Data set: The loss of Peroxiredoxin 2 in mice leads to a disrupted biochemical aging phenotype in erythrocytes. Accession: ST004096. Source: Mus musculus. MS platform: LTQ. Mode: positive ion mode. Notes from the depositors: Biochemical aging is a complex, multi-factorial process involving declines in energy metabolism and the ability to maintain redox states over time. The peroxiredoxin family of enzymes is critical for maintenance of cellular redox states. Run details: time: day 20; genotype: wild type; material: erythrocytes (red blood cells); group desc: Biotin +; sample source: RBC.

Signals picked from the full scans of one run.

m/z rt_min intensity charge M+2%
748.4 5.96 2.0e4 - -
791.5 5.96 1.6e4 - -
445.6 5.96 1.3e4 - -
283.2 5.96 1.2e4 - -
926.4 5.96 1.1e4 - -
331.2 5.96 1.0e4 - -
985.4 5.96 1.0e4 - -
128.2 5.96 7.3e3 - -
816.6 5.97 5.1e4 1 -
716.3 5.97 2.0e4 - -
435.3 5.97 1.7e4 - -
338.1 5.97 1.7e4 - -
772.8 5.97 1.6e4 - -
367.3 5.97 1.6e4 - -
818.1 5.97 1.4e4 - -
820.9 5.97 1.2e4 - -
844.5 5.97 1.0e4 - -
774.8 5.97 9.1e3 - -
727.6 5.97 9.0e3 1 -
348.1 5.97 8.9e3 - -
478.0 5.97 7.9e3 - -
319.2 5.97 7.0e3 - -
536.1 5.97 6.7e3 - -
705.4 5.97 4.3e4 1 -
307.1 5.97 2.0e4 - -
820.5 5.97 1.7e4 - -
662.7 5.97 1.6e4 - -
664.6 5.97 1.5e4 1 -
656.5 5.97 1.4e4 - -
421.3 5.97 1.4e4 - -
860.0 5.97 1.1e4 - -
868.5 5.97 1.0e4 - -
347.4 5.97 9.0e3 - -
248.1 5.97 8.4e3 - -
320.4 5.97 7.7e3 - -
633.4 5.97 7.6e3 - -
987.4 5.97 7.5e3 - -
466.2 5.97 7.4e3 - -
835.5 5.98 3.5e4 - -
836.5 5.98 3.3e4 - -
393.5 5.98 2.4e4 - -
503.5 5.98 1.4e4 - -
749.5 5.98 1.2e4 - -
838.5 5.98 1.1e4 1 -
308.3 5.98 1.1e4 - -
954.6 5.98 1.0e4 - -
439.1 5.98 1.0e4 - -
287.3 5.98 9.6e3 - -
491.7 5.98 9.1e3 - -
792.5 5.98 8.8e3 - -
318.2 5.98 8.7e3 - -
683.9 5.98 7.9e3 - -
738.5 5.98 7.3e3 - -
477.4 5.98 7.1e3 - -
569.3 5.98 7.0e3 - -
854.4 5.98 6.9e3 - -
616.4 5.98 6.4e3 - -
609.5 5.98 6.2e3 - -
702.6 5.99 1.2e4 - -
778.7 5.99 1.1e4 - -
875.1 5.99 1.1e4 - -
373.4 5.99 1.0e4 - -
874.4 5.99 8.2e3 - -
507.6 5.99 8.1e3 - -
967.2 5.99 7.8e3 - -
282.4 5.99 7.6e3 - -
513.3 5.99 7.1e3 - -
828.3 6.00 4.1e4 - -
829.5 6.00 3.6e4 - -
330.2 6.00 2.4e4 - -
528.3 6.00 2.3e4 - -
523.9 6.00 2.1e4 - -
837.1 6.00 1.8e4 - -
831.5 6.00 1.6e4 - -
652.6 6.00 1.6e4 - -
858.3 6.00 1.1e4 - -
470.3 6.00 1.1e4 - -
568.4 6.00 1.1e4 - -
969.8 6.00 1.0e4 - -
647.0 6.00 9.3e3 - -
841.2 6.00 8.9e3 - -
370.3 6.00 8.5e3 - -
730.6 6.00 8.5e3 - -
610.3 6.00 7.9e3 - -
872.9 6.00 7.5e3 - -
729.4 6.00 7.1e3 - -
558.2 6.00 6.9e3 - -
460.1 6.00 6.4e3 - -
533.3 6.00 6.4e3 - -
426.1 6.00 4.6e4 - -
495.8 6.00 4.4e4 1 -
440.2 6.00 3.3e4 - -
416.1 6.00 2.7e4 - -
387.4 6.00 2.3e4 - -
467.9 6.00 1.9e4 - -
524.8 6.00 1.6e4 - -
791.9 6.00 1.5e4 - -
634.9 6.00 1.4e4 - -
512.2 6.00 1.2e4 - -
276.1 6.00 1.1e4 - -
